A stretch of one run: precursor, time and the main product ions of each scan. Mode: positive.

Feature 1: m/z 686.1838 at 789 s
[153.0208, 8]
[207.0381, 14]
[210.9930, 8]
[223.0657, 60]
[224.0673, 28]
[225.0424, 36]
[226.0576, 11]
[227.0204, 10]
[240.9419, 12]
[266.9982, 17]
[281.0528, 19]
[282.2798, 14]
[283.0286, 15]
[285.0174, 23]
[293.1295, 9]
[295.1937, 10]
[296.2021, 8]
[297.0907, 28]
[298.0868, 14]
[299.0629, 42]
[300.0613, 25]
[300.0993, 9]
[301.0606, 19]
[312.6587, 8]
[355.0692, 100]
[357.0599, 13]
[359.0201, 34]
[371.0966, 76]
[372.1013, 28]
[373.0838, 12]
[373.1284, 9]
[374.0886, 14]
[448.1083, 10]
[667.4951, 10]
[683.4576, 15]
[684.2592, 11]

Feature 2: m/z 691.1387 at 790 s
[190.9045, 10]
[223.0568, 4]
[224.0526, 3]
[225.0557, 5]
[228.0102, 3]
[266.9659, 4]
[267.0031, 3]
[282.2737, 6]
[291.8315, 3]
[297.0755, 8]
[298.0886, 7]
[299.0565, 4]
[300.0642, 11]
[340.7310, 4]
[355.0800, 5]
[356.0771, 4]
[357.0704, 14]
[359.0588, 3]
[361.0254, 5]
[371.0960, 15]
[371.1294, 3]
[373.0653, 4]
[374.0782, 3]
[377.0627, 3]
[419.1894, 4]
[430.1021, 3]
[631.4756, 3]
[633.4395, 4]
[650.4130, 3]
[684.0056, 3]
[686.1831, 3]
[687.1734, 4]
[688.1611, 3]
[689.4420, 4]
[689.4885, 8]
[691.1376, 100]

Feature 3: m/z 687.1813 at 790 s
[124.0915, 17]
[171.1710, 17]
[178.9654, 13]
[182.8740, 12]
[190.8998, 13]
[209.0092, 18]
[211.0135, 15]
[223.0629, 100]
[225.0616, 18]
[267.0042, 19]
[267.9986, 15]
[269.9752, 10]
[281.0508, 40]
[283.0309, 16]
[284.0648, 15]
[284.9978, 26]
[286.0091, 11]
[297.0812, 46]
[298.0842, 31]
[299.0535, 37]
[300.0648, 26]
[343.0121, 10]
[355.0709, 56]
[356.0647, 21]
[357.1007, 11]
[359.0367, 20]
[371.0979, 30]
[373.0876, 23]
[374.0852, 19]
[429.0796, 45]
[447.0947, 11]
[524.2276, 12]
[621.4901, 13]
[683.4407, 16]
[683.9788, 10]
[685.3282, 11]

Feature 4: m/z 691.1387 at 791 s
[223.0688, 15]
[224.0601, 14]
[225.0524, 14]
[227.0382, 12]
[228.0162, 10]
[241.0659, 8]
[266.9683, 8]
[282.2856, 11]
[299.0868, 8]
[301.0580, 20]
[301.0863, 10]
[307.2697, 7]
[315.9109, 8]
[327.9851, 8]
[355.1788, 8]
[356.0741, 25]
[356.8043, 13]
[357.0809, 9]
[359.1386, 8]
[373.0968, 8]
[374.0964, 7]
[386.9112, 8]
[405.0405, 7]
[429.2762, 9]
[431.0883, 14]
[476.7959, 8]
[477.8211, 8]
[491.0570, 8]
[519.2651, 13]
[523.2879, 11]
[595.5774, 7]
[609.2473, 7]
[609.2908, 9]
[651.0073, 7]
[688.4712, 8]
[691.1346, 100]

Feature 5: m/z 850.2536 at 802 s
[91.0556, 9]
[149.0417, 10]
[167.0541, 13]
[208.0251, 7]
[209.0107, 7]
[223.0641, 33]
[225.0425, 39]
[226.0374, 10]
[239.0990, 7]
[267.0001, 13]
[268.0000, 11]
[281.0497, 24]
[284.0320, 8]
[285.0056, 42]
[286.0066, 10]
[287.0144, 14]
[297.0830, 21]
[299.0591, 86]
[300.0704, 10]
[345.9682, 7]
[355.0689, 84]
[356.0659, 27]
[357.0674, 14]
[359.0337, 43]
[360.0286, 18]
[371.1011, 100]
[372.1001, 41]
[373.0999, 25]
[417.0182, 8]
[429.0833, 15]
[430.0934, 12]
[445.1276, 26]
[446.1234, 19]
[447.1206, 19]
[808.0136, 13]
[817.2287, 7]

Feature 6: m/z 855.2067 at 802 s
[149.0436, 3]
[150.0480, 1]
[167.0558, 2]
[223.0641, 5]
[224.0665, 2]
[225.0453, 3]
[226.0430, 2]
[227.0344, 1]
[282.0510, 2]
[285.0150, 3]
[286.0094, 2]
[287.0072, 1]
[297.0810, 3]
[299.0617, 7]
[300.0589, 3]
[301.0628, 1]
[344.9825, 1]
[355.0686, 8]
[356.0689, 4]
[357.0687, 6]
[359.0261, 4]
[361.0237, 2]
[371.0974, 12]
[372.1011, 9]
[373.0970, 11]
[429.0952, 1]
[430.0931, 2]
[431.0889, 2]
[445.1187, 4]
[446.1197, 5]
[447.1161, 5]
[448.1200, 2]
[504.1060, 2]
[505.0985, 2]
[521.1368, 2]
[855.2050, 100]

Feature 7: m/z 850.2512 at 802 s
[149.0461, 13]
[167.0552, 17]
[207.0320, 14]
[223.0637, 49]
[225.0401, 52]
[266.9972, 18]
[281.0513, 14]
[283.0293, 11]
[284.0289, 8]
[285.0104, 42]
[286.0116, 9]
[287.0062, 13]
[297.0813, 27]
[298.0910, 8]
[299.0605, 81]
[300.0584, 20]
[301.0594, 18]
[303.0157, 10]
[355.0695, 100]
[356.0704, 35]
[357.0710, 13]
[359.0269, 50]
[360.0252, 19]
[371.1013, 89]
[372.1057, 36]
[373.0991, 31]
[374.1019, 10]
[429.0862, 14]
[430.0935, 18]
[445.1164, 46]
[445.1508, 11]
[446.1146, 12]
[447.1299, 12]
[519.1362, 10]
[521.1447, 8]
[808.0005, 27]

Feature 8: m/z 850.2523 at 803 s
[149.0476, 12]
[167.0546, 10]
[223.0660, 24]
[224.0664, 17]
[225.0419, 27]
[227.0216, 12]
[245.9350, 16]
[266.9952, 14]
[268.9801, 17]
[269.0004, 11]
[281.0487, 32]
[282.0497, 10]
[283.0284, 20]
[285.0060, 48]
[297.0846, 14]
[299.0618, 79]
[300.0631, 41]
[339.0362, 11]
[343.0037, 14]
[355.0713, 88]
[356.0674, 31]
[357.0600, 19]
[359.0284, 41]
[360.0226, 9]
[361.0244, 17]
[371.1045, 100]
[372.1060, 36]
[373.0992, 18]
[429.0621, 15]
[429.0919, 30]
[445.1200, 57]
[446.1195, 21]
[447.1214, 20]
[503.1078, 16]
[586.0861, 11]
[808.0126, 20]

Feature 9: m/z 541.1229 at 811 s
[80.9476, 6]
[84.0880, 6]
[151.0732, 4]
[168.0376, 6]
[169.0508, 5]
[190.9058, 6]
[206.8770, 5]
[211.0070, 4]
[217.0003, 7]
[231.0988, 5]
[235.0898, 5]
[282.0624, 4]
[283.3058, 4]
[299.0791, 7]
[300.0868, 6]
[301.0580, 9]
[302.0573, 5]
[318.1039, 6]
[323.0539, 4]
[331.1975, 5]
[341.1664, 4]
[359.0254, 10]
[364.0202, 4]
[417.0407, 6]
[418.8391, 5]
[434.7114, 4]
[453.7524, 5]
[477.9182, 5]
[490.3363, 5]
[505.0942, 9]
[507.1081, 5]
[537.3401, 5]
[537.5492, 5]
[538.1655, 10]
[541.1192, 100]

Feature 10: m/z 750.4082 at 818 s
[145.0956, 4]
[147.1177, 5]
[173.1223, 4]
[191.1392, 5]
[208.1126, 4]
[291.2049, 4]
[301.0103, 4]
[319.0499, 3]
[327.0833, 4]
[331.1493, 9]
[331.1759, 4]
[335.0654, 3]
[345.1721, 3]
[387.2044, 4]
[417.7520, 5]
[431.1227, 8]
[471.1527, 5]
[489.1902, 9]
[573.9106, 4]
[583.3528, 5]
[632.4382, 4]
[638.3323, 4]
[653.3079, 5]
[693.3447, 13]
[694.3508, 7]
[694.4700, 4]
[695.3251, 6]
[695.3652, 8]
[695.3997, 5]
[703.4854, 4]
[707.9844, 5]
[709.3795, 100]
[710.3843, 43]
[711.3849, 36]
[712.3785, 14]
[712.4388, 4]

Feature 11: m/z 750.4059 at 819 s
[125.0786, 3]
[147.1178, 3]
[189.1633, 5]
[191.1243, 3]
[194.1022, 3]
[204.0680, 3]
[217.0770, 2]
[219.0921, 6]
[251.0838, 3]
[269.0941, 5]
[271.0782, 5]
[299.0205, 4]
[307.2104, 4]
[315.0595, 3]
[331.1534, 4]
[333.0613, 4]
[387.2130, 4]
[396.0912, 3]
[410.1706, 3]
[449.1258, 6]
[471.1492, 4]
[473.1467, 4]
[487.1853, 5]
[505.1994, 3]
[523.2546, 3]
[638.2946, 4]
[678.3286, 3]
[693.3419, 13]
[694.3570, 5]
[694.3832, 6]
[695.3420, 6]
[709.3854, 100]
[710.3830, 35]
[711.3788, 48]
[711.4431, 5]
[712.3845, 19]

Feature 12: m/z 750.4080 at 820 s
[219.0984, 4]
[301.0238, 2]
[331.1417, 3]
[387.2052, 2]
[471.1457, 2]
[505.2078, 2]
[693.3484, 8]
[694.3472, 6]
[695.3513, 4]
[696.3593, 2]
[709.3812, 100]
[710.3857, 36]
[711.3842, 46]
[712.3871, 18]
[713.3840, 3]

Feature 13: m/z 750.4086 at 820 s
[191.1435, 2]
[333.0632, 2]
[335.0633, 2]
[387.2107, 4]
[487.1862, 3]
[631.4246, 3]
[653.3223, 2]
[693.3492, 11]
[694.3524, 5]
[709.3808, 100]
[710.3840, 41]
[711.3846, 53]
[712.3840, 15]
[713.3945, 3]
[750.4158, 2]

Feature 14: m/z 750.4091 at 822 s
[219.0966, 2]
[331.1474, 4]
[333.0642, 2]
[693.3502, 10]
[694.3452, 2]
[695.3482, 5]
[696.3489, 2]
[709.3820, 100]
[710.3860, 34]
[711.3801, 40]
[712.3866, 14]
[750.4028, 2]

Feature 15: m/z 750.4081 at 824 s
[219.0927, 4]
[331.1475, 3]
[387.2069, 3]
[471.1548, 3]
[487.1839, 2]
[693.3491, 9]
[694.3538, 3]
[695.3446, 3]
[696.3564, 2]
[709.3817, 100]
[710.3829, 37]
[711.3799, 51]
[712.3823, 14]
[713.3881, 2]

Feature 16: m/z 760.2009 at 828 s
[217.0779, 8]
[223.0625, 30]
[224.0695, 8]
[225.0437, 41]
[227.0254, 14]
[228.0287, 9]
[235.0916, 8]
[241.9623, 8]
[266.9948, 13]
[281.0520, 11]
[283.0327, 12]
[285.0104, 27]
[286.0106, 13]
[286.1315, 8]
[289.1001, 10]
[297.0822, 24]
[299.0629, 32]
[299.0826, 31]
[300.0580, 9]
[301.0694, 10]
[303.0024, 11]
[355.0712, 36]
[356.0651, 12]
[359.0284, 15]
[371.1034, 100]
[372.1020, 38]
[373.0980, 14]
[375.0749, 10]
[429.0910, 16]
[445.1133, 8]
[592.8414, 8]
[630.4624, 9]
[720.2673, 9]
[756.5169, 16]
[757.0021, 11]
[760.1956, 37]

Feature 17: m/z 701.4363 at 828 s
[167.0555, 18]
[170.0327, 9]
[208.9107, 9]
[220.9635, 10]
[225.0427, 51]
[228.1441, 14]
[241.9609, 18]
[267.9947, 10]
[285.0100, 21]
[297.0791, 20]
[298.0745, 13]
[299.0700, 18]
[300.0744, 18]
[301.0629, 11]
[341.1059, 11]
[355.0659, 39]
[355.1183, 9]
[359.0268, 21]
[369.3207, 11]
[371.1038, 49]
[372.0991, 13]
[373.0873, 10]
[374.1044, 12]
[380.7651, 10]
[415.0337, 9]
[445.1194, 15]
[446.0187, 9]
[446.1227, 15]
[539.3191, 12]
[637.4582, 10]
[645.3624, 100]
[646.3716, 49]
[647.3768, 23]
[648.3823, 14]
[662.1520, 11]
[701.4334, 17]

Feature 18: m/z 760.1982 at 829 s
[209.0136, 9]
[223.0624, 38]
[224.0663, 8]
[225.0460, 32]
[256.0628, 7]
[281.0481, 11]
[283.9915, 8]
[285.0056, 16]
[286.0103, 11]
[287.0099, 7]
[297.0804, 15]
[298.0729, 7]
[299.0578, 51]
[300.0636, 26]
[301.0701, 7]
[355.0724, 27]
[355.3853, 8]
[356.0725, 11]
[357.0670, 11]
[359.0291, 14]
[360.0167, 7]
[371.1052, 100]
[372.1005, 17]
[372.1295, 8]
[373.1013, 29]
[379.8186, 8]
[429.0807, 18]
[430.0941, 13]
[431.1025, 7]
[445.1207, 20]
[446.1246, 14]
[447.1061, 9]
[709.3900, 10]
[710.3831, 7]
[752.0197, 7]
[760.2047, 52]

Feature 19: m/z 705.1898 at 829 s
[91.0581, 6]
[125.0188, 7]
[150.0477, 10]
[156.0282, 7]
[167.0506, 7]
[215.9885, 7]
[223.0591, 7]
[224.0631, 7]
[225.0427, 7]
[226.0457, 14]
[231.9708, 6]
[241.9411, 8]
[266.9980, 11]
[283.0317, 7]
[285.0128, 12]
[287.0057, 8]
[297.9106, 7]
[299.0966, 6]
[300.0694, 6]
[301.0578, 23]
[355.0696, 7]
[356.0732, 10]
[357.0638, 7]
[360.0203, 6]
[370.1505, 6]
[371.0952, 11]
[373.1014, 13]
[429.9146, 6]
[431.0929, 8]
[447.1118, 10]
[522.1203, 6]
[645.2415, 7]
[645.3691, 38]
[646.3623, 22]
[647.3655, 7]
[705.1955, 100]

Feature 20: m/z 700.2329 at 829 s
[149.0963, 14]
[167.0521, 17]
[208.0244, 15]
[209.0107, 20]
[215.9961, 15]
[223.0641, 16]
[225.0456, 71]
[226.0457, 14]
[227.0296, 25]
[267.0020, 15]
[281.0481, 22]
[283.0209, 24]
[285.0086, 41]
[286.0137, 15]
[297.0842, 58]
[299.0591, 25]
[300.0679, 38]
[343.0071, 14]
[355.0673, 28]
[356.0738, 17]
[357.0909, 14]
[358.0681, 17]
[359.0294, 40]
[367.1442, 15]
[371.0968, 100]
[372.1019, 53]
[373.0884, 33]
[373.1232, 18]
[429.0876, 23]
[430.0910, 21]
[431.0692, 15]
[445.1232, 41]
[524.3359, 15]
[645.3696, 81]
[646.3769, 24]
[671.0654, 14]

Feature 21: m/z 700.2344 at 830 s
[149.0502, 26]
[190.9048, 25]
[207.0305, 19]
[223.0630, 63]
[225.0439, 100]
[226.0433, 26]
[265.0320, 13]
[266.9991, 32]
[269.9791, 14]
[281.0511, 45]
[282.0405, 13]
[283.0323, 29]
[285.0029, 32]
[285.0177, 31]
[299.0624, 95]
[300.0620, 18]
[301.0594, 43]
[303.0210, 13]
[341.0240, 17]
[355.0692, 77]
[356.0807, 16]
[357.0674, 25]
[359.0105, 21]
[359.0402, 14]
[362.3704, 12]
[371.1013, 94]
[372.0987, 48]
[373.0809, 24]
[373.1057, 28]
[445.1196, 47]
[446.1424, 27]
[447.1222, 14]
[449.1012, 17]
[503.1384, 19]
[629.3297, 12]
[646.3583, 14]

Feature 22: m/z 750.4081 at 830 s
[117.9589, 6]
[148.0399, 6]
[173.1399, 8]
[174.1337, 8]
[175.1160, 8]
[219.0963, 14]
[220.0963, 6]
[237.9793, 7]
[255.0493, 7]
[283.0643, 6]
[288.9442, 8]
[317.0539, 8]
[319.9040, 7]
[331.1498, 7]
[335.0516, 9]
[344.7658, 6]
[369.0410, 8]
[389.2054, 7]
[415.0217, 7]
[431.1228, 10]
[471.1484, 7]
[479.1343, 6]
[505.1778, 7]
[631.4128, 6]
[637.2852, 8]
[658.6789, 6]
[677.3292, 9]
[693.3568, 32]
[694.3498, 10]
[705.5435, 6]
[709.3870, 100]
[710.3032, 6]
[710.3876, 60]
[711.3771, 48]
[712.3889, 24]
[724.0257, 6]

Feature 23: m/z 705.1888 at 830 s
[149.0647, 3]
[168.0412, 5]
[168.0614, 4]
[190.9027, 4]
[223.0599, 8]
[225.0444, 21]
[226.0451, 4]
[227.0371, 5]
[235.0878, 4]
[239.0966, 5]
[283.0260, 4]
[284.0389, 5]
[297.0807, 15]
[299.0682, 9]
[300.0565, 6]
[301.0562, 6]
[302.0653, 4]
[304.0195, 4]
[355.0881, 4]
[356.0677, 9]
[356.1143, 4]
[357.0646, 10]
[371.1024, 32]
[372.1024, 16]
[373.0978, 27]
[374.0975, 7]
[375.0936, 6]
[430.0933, 11]
[431.0966, 8]
[445.1230, 6]
[446.1203, 8]
[447.1183, 18]
[449.1098, 5]
[637.6393, 4]
[646.4059, 5]
[705.1904, 100]

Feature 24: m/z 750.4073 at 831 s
[87.9806, 9]
[151.0124, 11]
[179.0704, 8]
[203.9337, 9]
[219.0921, 9]
[228.0367, 13]
[248.8654, 9]
[252.0704, 11]
[260.0753, 7]
[287.1031, 8]
[301.0043, 9]
[335.0691, 16]
[339.1924, 11]
[349.1346, 9]
[357.0578, 11]
[369.1965, 11]
[387.2130, 15]
[409.9416, 9]
[423.2069, 9]
[431.1105, 9]
[487.1904, 13]
[489.1860, 8]
[583.3331, 9]
[586.8032, 9]
[637.2648, 9]
[677.3307, 12]
[690.0920, 8]
[693.3521, 67]
[695.3535, 20]
[697.3959, 14]
[709.2830, 8]
[709.3790, 100]
[709.7381, 10]
[710.3925, 42]
[711.3807, 73]
[712.3882, 35]

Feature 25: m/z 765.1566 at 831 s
[167.0592, 12]
[168.0334, 10]
[169.0488, 10]
[223.0591, 18]
[225.0488, 13]
[226.0635, 10]
[231.1606, 10]
[241.9808, 9]
[260.9572, 12]
[266.9998, 14]
[273.1105, 10]
[284.9961, 8]
[292.9039, 8]
[298.0793, 17]
[299.0874, 10]
[300.0885, 23]
[301.0433, 17]
[326.9762, 7]
[343.1318, 12]
[355.0755, 26]
[371.1009, 24]
[372.1028, 8]
[373.0964, 23]
[374.0933, 16]
[395.0816, 8]
[446.1335, 8]
[490.8778, 9]
[499.2454, 11]
[506.8713, 8]
[600.9266, 7]
[619.0479, 10]
[647.5182, 8]
[707.1528, 8]
[745.4526, 11]
[763.4797, 18]
[765.1581, 100]

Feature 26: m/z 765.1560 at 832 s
[162.9964, 5]
[191.0349, 7]
[207.0274, 5]
[209.0117, 5]
[221.1165, 5]
[223.0729, 7]
[224.0622, 7]
[225.0442, 21]
[225.0746, 7]
[255.1338, 7]
[282.0540, 5]
[285.0322, 5]
[286.0065, 6]
[297.0791, 7]
[299.0600, 19]
[300.0682, 10]
[301.0598, 17]
[305.0202, 5]
[315.0621, 5]
[330.9721, 6]
[351.2011, 5]
[355.0678, 20]
[355.8429, 6]
[357.0692, 7]
[371.0893, 9]
[373.0887, 8]
[421.9996, 7]
[430.0883, 5]
[431.0926, 8]
[477.8138, 6]
[505.1275, 5]
[640.9835, 5]
[740.9907, 5]
[763.2172, 10]
[763.5173, 6]
[765.1555, 100]

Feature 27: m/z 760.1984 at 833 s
[176.0359, 11]
[181.0873, 12]
[207.0081, 12]
[208.9962, 12]
[209.0090, 12]
[223.0612, 51]
[225.0427, 100]
[226.0412, 10]
[227.0204, 16]
[266.0167, 11]
[266.9784, 10]
[267.0070, 12]
[268.9767, 20]
[281.0549, 11]
[285.0105, 52]
[286.0108, 11]
[297.0844, 20]
[298.0840, 12]
[299.0613, 77]
[300.0672, 9]
[301.0516, 18]
[313.0660, 12]
[355.0710, 36]
[356.0258, 11]
[356.0634, 11]
[371.0998, 64]
[372.1010, 38]
[373.0891, 32]
[429.0881, 13]
[439.2167, 11]
[445.1178, 23]
[447.1093, 12]
[499.7988, 10]
[589.6973, 12]
[757.0057, 14]
[760.1964, 14]

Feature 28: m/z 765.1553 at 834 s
[144.0756, 10]
[149.0000, 11]
[149.0455, 8]
[179.9675, 8]
[206.8799, 8]
[224.0667, 10]
[225.0454, 15]
[226.0452, 14]
[234.0166, 11]
[283.0343, 7]
[283.8175, 10]
[284.0261, 6]
[285.0062, 6]
[286.0083, 9]
[297.0881, 6]
[298.0736, 12]
[300.0370, 11]
[301.0588, 18]
[313.2795, 8]
[355.0784, 15]
[371.1025, 56]
[372.9501, 9]
[373.0967, 21]
[417.2714, 8]
[426.9576, 6]
[427.8426, 8]
[438.0139, 7]
[445.1192, 7]
[493.1212, 10]
[569.0309, 9]
[581.1097, 7]
[604.3861, 6]
[633.4647, 8]
[704.9930, 7]
[763.4778, 10]
[765.1537, 100]

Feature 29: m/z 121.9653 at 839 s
[98.9472, 1]
[121.9657, 100]

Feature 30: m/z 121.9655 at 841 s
[121.9646, 100]
[122.0685, 4]
[122.0940, 2]

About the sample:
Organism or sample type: Citrus sinensis
Acquired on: maXis 4G
Study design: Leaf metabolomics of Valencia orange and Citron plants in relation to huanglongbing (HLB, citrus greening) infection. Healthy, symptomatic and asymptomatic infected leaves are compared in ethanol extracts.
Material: leaf
Strain: Valencia orange
Extract: ethanol
Data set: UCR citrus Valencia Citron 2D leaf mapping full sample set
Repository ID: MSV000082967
